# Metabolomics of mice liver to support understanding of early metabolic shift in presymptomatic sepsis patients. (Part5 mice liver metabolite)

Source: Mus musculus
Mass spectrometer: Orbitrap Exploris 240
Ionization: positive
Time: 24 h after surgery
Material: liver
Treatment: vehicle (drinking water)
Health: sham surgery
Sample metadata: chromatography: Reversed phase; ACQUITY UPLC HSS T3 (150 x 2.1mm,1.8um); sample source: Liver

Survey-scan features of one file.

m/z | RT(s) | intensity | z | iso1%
590.856 | 323 | 2.7e5 | 2 | 53
269.161 | 323 | 2.5e5 | - | -
136.062 | 323 | 2.0e5 | - | -
276.108 | 323 | 1.8e5 | - | -
294.181 | 324 | 1.4e6 | 1 | 16
509.272 | 324 | 5.6e5 | 1 | 27
376.197 | 324 | 2.4e5 | - | -
424.212 | 324 | 1.9e5 | - | -
485.359 | 324 | 1.1e6 | 1 | 31
411.745 | 324 | 6.9e5 | 2 | 52
359.265 | 324 | 2.9e5 | - | -
584.297 | 324 | 1.8e5 | 2 | 54
278.117 | 325 | 4.7e5 | - | -
76.039 | 326 | 7.0e5 | - | -
146.081 | 326 | 5.3e5 | - | -
144.066 | 326 | 3.9e5 | - | -
282.142 | 326 | 2.3e5 | - | -
290.117 | 326 | 2.0e5 | - | -
268.669 | 326 | 1.8e6 | 2 | 28
494.746 | 326 | 1.0e6 | 2 | 49
235.111 | 326 | 7.5e5 | - | -
167.082 | 326 | 4.8e5 | - | -
241.118 | 326 | 3.8e5 | - | -
536.331 | 326 | 1.7e5 | 1 | 48
430.225 | 327 | 1.1e6 | 2 | 46
147.047 | 327 | 1.1e6 | - | -
104.053 | 327 | 1.0e6 | - | -
445.277 | 327 | 8.0e5 | - | -
443.279 | 327 | 4.3e5 | 2 | 48
199.144 | 327 | 3.8e5 | - | -
334.186 | 327 | 3.7e5 | - | -
340.184 | 327 | 1.9e5 | - | -
281.113 | 328 | 1.0e6 | 1 | 12
288.203 | 328 | 8.4e5 | - | -
551.319 | 328 | 6.7e5 | 1 | 31
465.293 | 328 | 3.2e5 | 2 | 50
247.129 | 328 | 2.7e5 | - | -
358.225 | 328 | 1.8e5 | - | -
451.237 | 328 | 7.5e5 | 2 | 44
334.504 | 328 | 4.8e5 | 3 | 45
265.195 | 328 | 4.5e5 | 2 | 28
340.198 | 328 | 2.8e5 | - | -
361.198 | 328 | 2.6e5 | - | -
489.777 | 328 | 2.1e5 | 2 | 47
252.109 | 329 | 2.9e5 | - | -
239.149 | 329 | 2.2e5 | - | -
376.197 | 329 | 2.1e5 | - | -
414.264 | 329 | 2.1e5 | - | -
256.175 | 329 | 1.8e5 | - | -
267.098 | 330 | 8.8e5 | - | -
288.192 | 330 | 8.4e5 | - | -
252.159 | 330 | 7.1e5 | 1 | 18
320.175 | 330 | 4.7e5 | - | -
432.224 | 330 | 4.3e5 | - | -
554.782 | 330 | 3.6e5 | 2 | 51
120.044 | 330 | 3.0e5 | - | -
373.706 | 330 | 2.9e5 | 2 | 45
310.140 | 330 | 2.9e5 | - | -
381.727 | 330 | 2.8e5 | - | -
375.716 | 330 | 2.5e5 | - | -
534.618 | 330 | 2.2e5 | - | -
584.333 | 330 | 2.0e5 | 2 | 57
393.225 | 330 | 1.8e5 | - | -
215.139 | 331 | 7.6e5 | 1 | 14
219.134 | 331 | 7.1e5 | - | -
667.334 | 331 | 6.3e5 | - | -
459.256 | 331 | 5.6e5 | - | -
303.166 | 331 | 4.3e5 | - | -
274.140 | 331 | 4.1e5 | - | -
664.172 | 331 | 3.3e5 | - | -
133.061 | 331 | 3.1e5 | - | -
542.845 | 331 | 2.5e5 | 2 | 43
325.148 | 331 | 2.4e5 | - | -
433.751 | 331 | 2.1e5 | - | -
296.122 | 331 | 1.8e5 | - | -
484.756 | 331 | 1.8e5 | - | -
196.118 | 331 | 1.9e6 | 1 | 8
157.110 | 331 | 1.0e6 | - | -
274.061 | 331 | 9.6e5 | 1 | 8
574.313 | 331 | 6.4e5 | - | -
156.104 | 331 | 5.6e5 | - | -
401.185 | 331 | 5.1e5 | - | -
231.134 | 331 | 5.0e5 | - | -
137.087 | 331 | 4.1e5 | - | -
543.798 | 331 | 3.8e5 | 2 | 57
126.118 | 331 | 3.5e5 | - | -
387.271 | 331 | 3.1e5 | - | -
175.134 | 331 | 2.7e5 | - | -
394.128 | 331 | 1.9e5 | - | -
138.093 | 331 | 1.9e5 | - | -
456.293 | 331 | 1.8e5 | - | -
276.155 | 332 | 1.1e6 | - | -
104.053 | 332 | 9.4e5 | - | -
529.832 | 332 | 6.3e5 | 2 | 57
502.262 | 332 | 5.9e5 | - | -
298.137 | 332 | 5.7e5 | - | -
187.108 | 332 | 5.6e5 | - | -
544.769 | 332 | 4.7e5 | - | -
570.372 | 332 | 3.9e5 | 2 | 55
380.584 | 332 | 2.2e5 | - | -
474.735 | 332 | 2.2e5 | - | -
360.214 | 332 | 9.0e5 | 2 | 43
251.106 | 332 | 8.8e5 | - | -
280.669 | 332 | 4.3e5 | - | -
606.328 | 332 | 3.9e5 | 2 | 48
450.305 | 332 | 2.9e5 | 2 | 51
389.251 | 332 | 2.0e5 | - | -
373.281 | 333 | 1.8e6 | 1 | 19
233.150 | 333 | 1.8e6 | 1 | 12
307.708 | 333 | 1.0e6 | 2 | 28
667.840 | 333 | 5.7e5 | 2 | 63
130.086 | 333 | 3.4e5 | - | -
171.113 | 333 | 3.4e5 | - | -
710.850 | 333 | 3.3e5 | 2 | 66
669.392 | 333 | 2.2e5 | - | -
134.081 | 333 | 2.0e5 | - | -
268.127 | 333 | 1.9e5 | - | -
100.076 | 333 | 1.9e5 | - | -
395.229 | 333 | 1.8e5 | - | -
157.097 | 333 | 1.8e5 | - | -
446.598 | 333 | 1.8e5 | 3 | 107
474.303 | 333 | 1.7e5 | - | -
188.068 | 334 | 1.6e6 | - | -
149.060 | 334 | 1.2e6 | 1 | 11
266.011 | 334 | 8.5e5 | 1 | 12
131.049 | 334 | 6.7e5 | - | -
385.085 | 334 | 6.0e5 | - | -
331.234 | 334 | 5.1e5 | - | -
418.266 | 334 | 4.5e5 | - | -
542.275 | 334 | 3.7e5 | 2 | 60
487.257 | 334 | 3.7e5 | 2 | 50
103.054 | 334 | 3.3e5 | - | -
421.255 | 334 | 3.1e5 | - | -
246.145 | 334 | 2.9e5 | - | -
317.182 | 334 | 2.5e5 | - | -
352.214 | 334 | 2.2e5 | - | -
407.209 | 334 | 1.9e5 | - | -
209.102 | 334 | 1.8e5 | - | -
485.308 | 334 | 1.8e6 | 1 | 23
369.174 | 334 | 1.1e6 | 1 | 13
349.154 | 334 | 7.9e5 | - | -
437.214 | 334 | 5.9e5 | 2 | 49
247.111 | 334 | 2.8e5 | - | -
208.133 | 334 | 2.1e5 | - | -
650.398 | 334 | 1.8e5 | - | -
373.256 | 335 | 5.3e5 | - | -
150.058 | 335 | 2.9e5 | - | -
271.109 | 335 | 2.7e5 | - | -
243.158 | 335 | 2.7e5 | 2 | 25
361.208 | 335 | 2.2e5 | - | -
508.261 | 336 | 7.7e5 | 2 | 54
643.391 | 336 | 6.3e5 | 2 | 77
381.177 | 336 | 2.9e5 | - | -
384.772 | 336 | 2.8e5 | - | -
555.307 | 336 | 2.4e5 | 2 | 36
213.160 | 336 | 9.1e5 | - | -
310.174 | 336 | 6.5e5 | - | -
568.296 | 336 | 4.9e5 | 2 | 70
487.324 | 336 | 4.2e5 | - | -
429.263 | 336 | 3.3e5 | 3 | 81
300.217 | 336 | 2.4e5 | - | -
542.330 | 336 | 2.3e5 | - | -
221.170 | 336 | 1.8e5 | - | -
306.112 | 337 | 1.9e6 | 1 | 11
260.160 | 337 | 1.6e6 | 1 | 12
328.094 | 337 | 9.7e5 | - | -
311.687 | 337 | 8.4e5 | 2 | 36
338.859 | 337 | 4.7e5 | 3 | 50
282.142 | 337 | 4.7e5 | - | -
409.245 | 337 | 2.8e5 | 1 | 16
359.104 | 337 | 2.6e5 | - | -
423.235 | 337 | 2.6e5 | - | -
242.150 | 337 | 2.5e5 | - | -
416.262 | 337 | 2.5e5 | - | -
507.785 | 337 | 2.0e5 | 2 | 65
222.149 | 337 | 1.9e5 | - | -
476.272 | 338 | 1.3e6 | 1 | 23
522.303 | 338 | 1.2e6 | 1 | 28
485.358 | 338 | 1.2e6 | 1 | 31
203.139 | 338 | 1.1e6 | 1 | 10
376.263 | 338 | 7.7e5 | 2 | 38
321.099 | 338 | 5.9e5 | - | -
357.866 | 338 | 5.0e5 | 3 | 56
261.655 | 338 | 4.1e5 | 2 | 24
283.129 | 338 | 3.5e5 | - | -
581.802 | 338 | 3.3e5 | 2 | 50
536.295 | 338 | 2.8e5 | 2 | 55
402.271 | 338 | 2.5e5 | - | -
641.191 | 338 | 2.4e5 | - | -
275.100 | 339 | 1.7e6 | - | -
136.076 | 339 | 7.8e5 | - | -
316.212 | 339 | 6.2e5 | - | -
399.266 | 339 | 5.3e5 | 2 | 45
530.264 | 339 | 4.9e5 | 2 | 56
290.171 | 339 | 4.0e5 | - | -
236.092 | 339 | 2.2e5 | - | -
419.779 | 339 | 1.9e5 | 2 | 61
302.196 | 339 | 1.1e6 | 1 | 16
320.182 | 339 | 2.9e5 | - | -
291.074 | 339 | 2.7e5 | - | -
418.266 | 339 | 2.3e5 | - | -
342.163 | 339 | 1.9e5 | - | -
390.187 | 340 | 5.7e5 | - | -
465.743 | 340 | 5.6e5 | 2 | 49
331.234 | 340 | 3.7e5 | - | -
319.140 | 340 | 3.1e5 | - | -
332.170 | 340 | 3.0e5 | - | -
286.176 | 340 | 2.8e5 | - | -
625.317 | 340 | 2.5e5 | 2 | 60
417.246 | 340 | 2.0e5 | - | -
542.763 | 340 | 1.9e5 | - | -
599.321 | 340 | 1.9e5 | - | -
303.131 | 340 | 1.9e5 | - | -
379.209 | 340 | 1.8e5 | - | -
549.780 | 341 | 7.8e5 | 2 | 52
89.060 | 341 | 7.2e5 | - | -
133.086 | 341 | 6.2e5 | - | -
401.287 | 341 | 5.0e5 | - | -
241.116 | 341 | 3.9e5 | - | -
217.105 | 341 | 3.2e5 | - | -
449.790 | 341 | 3.2e5 | - | -
177.112 | 341 | 2.5e5 | - | -
107.070 | 341 | 2.1e5 | - | -
292.133 | 341 | 1.7e6 | - | -
324.155 | 341 | 1.1e6 | 1 | 14
137.046 | 341 | 7.1e5 | - | -
251.077 | 341 | 6.9e5 | - | -
382.245 | 341 | 6.6e5 | 1 | 24
377.146 | 341 | 5.9e5 | 1 | 17
494.261 | 341 | 4.1e5 | - | -
359.240 | 341 | 3.9e5 | - | -
273.059 | 341 | 3.2e5 | - | -
346.137 | 341 | 3.2e5 | - | -
558.361 | 341 | 2.8e5 | - | -
132.102 | 341 | 2.4e5 | - | -
514.262 | 341 | 2.0e5 | - | -
247.129 | 341 | 1.9e5 | - | -
173.128 | 341 | 1.9e5 | - | -
201.123 | 341 | 1.8e5 | - | -
395.236 | 341 | 1.7e5 | - | -
444.293 | 342 | 6.5e5 | 1 | 22
513.303 | 342 | 6.4e5 | - | -
252.158 | 342 | 5.8e5 | - | -
549.234 | 342 | 4.7e5 | - | -
480.714 | 342 | 4.3e5 | 2 | 44
331.192 | 342 | 3.6e5 | - | -
494.746 | 342 | 3.2e5 | 2 | 38
418.907 | 342 | 2.0e5 | 3 | 72
616.322 | 343 | 7.4e5 | 3 | 103
505.611 | 343 | 2.7e5 | 3 | 56
421.275 | 343 | 5.9e5 | 3 | 75
233.149 | 343 | 4.9e5 | - | -
631.409 | 343 | 3.6e5 | 2 | 74
306.197 | 343 | 3.1e5 | - | -
546.793 | 343 | 2.2e5 | 2 | 53
543.277 | 343 | 1.8e5 | - | -
229.118 | 344 | 5.7e5 | - | -
268.127 | 344 | 5.4e5 | - | -
72.081 | 344 | 4.8e5 | - | -
225.121 | 344 | 4.6e5 | - | -
317.161 | 344 | 4.1e5 | - | -
228.134 | 344 | 2.3e5 | - | -
421.256 | 344 | 2.2e5 | - | -
104.071 | 344 | 2.0e5 | - | -
385.256 | 344 | 1.8e5 | - | -
384.772 | 345 | 1.5e6 | 2 | 42
357.747 | 345 | 1.1e6 | 2 | 39
619.906 | 345 | 9.6e5 | 2 | 67
331.234 | 345 | 6.2e5 | - | -
373.281 | 345 | 5.2e5 | 1 | 17
256.850 | 345 | 4.0e5 | 3 | 46
286.176 | 345 | 3.8e5 | - | -
574.310 | 345 | 3.4e5 | 2 | 56
522.666 | 345 | 1.9e5 | 3 | 92
369.219 | 345 | 1.1e6 | 2 | 44
460.217 | 345 | 1.0e6 | 2 | 48
365.182 | 345 | 6.3e5 | 2 | 44
589.354 | 345 | 4.3e5 | 3 | 100
300.202 | 345 | 3.1e5 | - | -
421.923 | 345 | 2.5e5 | 3 | 73
345.250 | 345 | 2.4e5 | - | -
457.240 | 345 | 2.3e5 | - | -
552.965 | 345 | 1.9e5 | - | -
281.150 | 346 | 1.7e6 | 1 | 17
494.264 | 346 | 7.2e5 | 2 | 46
273.174 | 346 | 5.0e5 | - | -
505.256 | 346 | 4.4e5 | 2 | 47
545.341 | 346 | 4.1e5 | - | -
366.219 | 346 | 2.5e5 | 2 | 38
540.801 | 346 | 2.3e5 | - | -
302.160 | 347 | 1.6e6 | 1 | 17
595.353 | 347 | 1.0e6 | 2 | 56
446.272 | 347 | 9.6e5 | 1 | 20
595.325 | 347 | 8.7e5 | 2 | 56
360.213 | 347 | 6.5e5 | 1 | 11
279.134 | 347 | 5.6e5 | 1 | 14
473.308 | 347 | 4.9e5 | 1 | 23
401.287 | 347 | 3.8e5 | - | -
397.238 | 347 | 3.1e5 | 3 | 60
292.131 | 347 | 3.1e5 | - | -
459.293 | 347 | 2.4e5 | - | -
283.104 | 347 | 2.3e5 | - | -
359.240 | 347 | 2.1e5 | - | -
592.620 | 347 | 2.1e5 | 3 | 138
242.150 | 347 | 1.4e6 | 1 | 11
243.134 | 347 | 1.4e6 | 1 | 13
202.107 | 347 | 1.3e6 | - | -
90.055 | 347 | 8.3e5 | - | -
282.142 | 347 | 7.0e5 | - | -
415.737 | 347 | 6.3e5 | 2 | 38
423.224 | 347 | 5.9e5 | 1 | 22
258.074 | 347 | 5.3e5 | - | -
184.097 | 347 | 4.5e5 | - | -
372.722 | 347 | 2.7e5 | 1 | 26
373.227 | 347 | 2.4e5 | 2 | 31
430.302 | 347 | 2.0e5 | - | -
240.079 | 348 | 1.8e6 | 1 | 12
120.081 | 348 | 9.5e5 | 1 | 11
269.159 | 348 | 4.8e5 | 1 | 11
259.105 | 348 | 4.4e5 | - | -
352.187 | 348 | 3.0e5 | - | -
424.699 | 348 | 2.9e5 | - | -
333.156 | 348 | 2.5e5 | - | -
591.299 | 348 | 2.2e5 | 2 | 66
598.307 | 348 | 2.0e5 | 2 | 73
444.246 | 348 | 1.9e5 | - | -
384.115 | 349 | 6.8e5 | - | -
136.076 | 349 | 4.8e5 | - | -
429.725 | 349 | 4.0e5 | 2 | 42
501.754 | 349 | 3.8e5 | 2 | 52
331.198 | 349 | 3.6e5 | - | -
382.197 | 349 | 2.9e5 | - | -
517.275 | 349 | 2.1e5 | 2 | 93
104.053 | 349 | 2.0e5 | - | -
419.734 | 349 | 1.9e5 | - | -
179.070 | 349 | 1.3e6 | - | -
265.122 | 349 | 9.5e5 | - | -
218.079 | 349 | 3.9e5 | - | -
206.139 | 349 | 2.8e5 | - | -
272.202 | 349 | 2.5e5 | - | -
137.060 | 349 | 2.5e5 | - | -
288.192 | 349 | 2.3e5 | - | -
350.174 | 349 | 1.9e5 | - | -
365.234 | 349 | 1.9e5 | - | -
544.255 | 349 | 1.8e5 | - | -
189.123 | 350 | 1.4e6 | - | -
458.309 | 350 | 1.3e6 | 1 | 22
221.170 | 350 | 4.9e5 | - | -
143.118 | 350 | 4.5e5 | - | -
297.144 | 350 | 3.4e5 | - | -
340.150 | 350 | 2.9e5 | - | -
362.132 | 350 | 2.6e5 | - | -
211.105 | 350 | 2.1e5 | - | -
543.825 | 350 | 2.1e5 | 2 | 67
657.357 | 350 | 1.8e5 | - | -
611.330 | 350 | 1.7e5 | - | -
254.094 | 351 | 1.3e6 | 1 | 12
247.129 | 351 | 9.2e5 | 1 | 11
477.234 | 351 | 6.5e5 | 1 | 25
409.748 | 351 | 5.2e5 | 2 | 50
431.217 | 351 | 4.8e5 | 2 | 40
468.730 | 351 | 3.6e5 | 2 | 36
300.155 | 351 | 3.6e5 | - | -
396.209 | 351 | 3.5e5 | 3 | 62
116.071 | 351 | 2.9e5 | - | -
593.809 | 351 | 2.6e5 | 2 | 60
245.090 | 351 | 2.6e5 | - | -
448.942 | 351 | 2.0e5 | 3 | 97
225.121 | 351 | 1.7e6 | 1 | 10
373.244 | 351 | 1.3e6 | 1 | 20
425.214 | 351 | 1.2e6 | 2 | 41
501.314 | 351 | 6.9e5 | - | -
157.134 | 351 | 6.6e5 | - | -
405.271 | 351 | 5.1e5 | - | -
523.257 | 351 | 4.0e5 | 2 | 64
185.128 | 351 | 3.7e5 | - | -
437.286 | 351 | 3.0e5 | - | -
104.071 | 351 | 2.7e5 | - | -
320.164 | 351 | 2.5e5 | - | -
423.235 | 351 | 2.2e5 | - | -
416.287 | 351 | 2.1e5 | - | -
553.305 | 351 | 2.0e5 | 2 | 76
373.256 | 351 | 1.9e5 | - | -
274.176 | 352 | 3.4e5 | - | -
422.730 | 352 | 1.9e5 | - | -
490.935 | 352 | 1.9e5 | - | -
536.840 | 353 | 3.6e5 | - | -
401.287 | 353 | 3.5e5 | 1 | 23
201.123 | 353 | 3.3e5 | - | -
513.303 | 353 | 3.2e5 | 1 | 35
567.009 | 353 | 3.0e5 | 3 | 107
502.298 | 353 | 2.5e5 | - | -
460.716 | 353 | 2.1e5 | - | -
187.144 | 353 | 1.8e5 | - | -
358.229 | 353 | 1.8e5 | - | -
384.772 | 353 | 1.7e6 | 2 | 46
255.131 | 353 | 1.0e6 | 1 | 12
418.279 | 353 | 6.4e5 | 3 | 71
256.850 | 353 | 6.0e5 | 3 | 47
306.145 | 353 | 5.1e5 | - | -
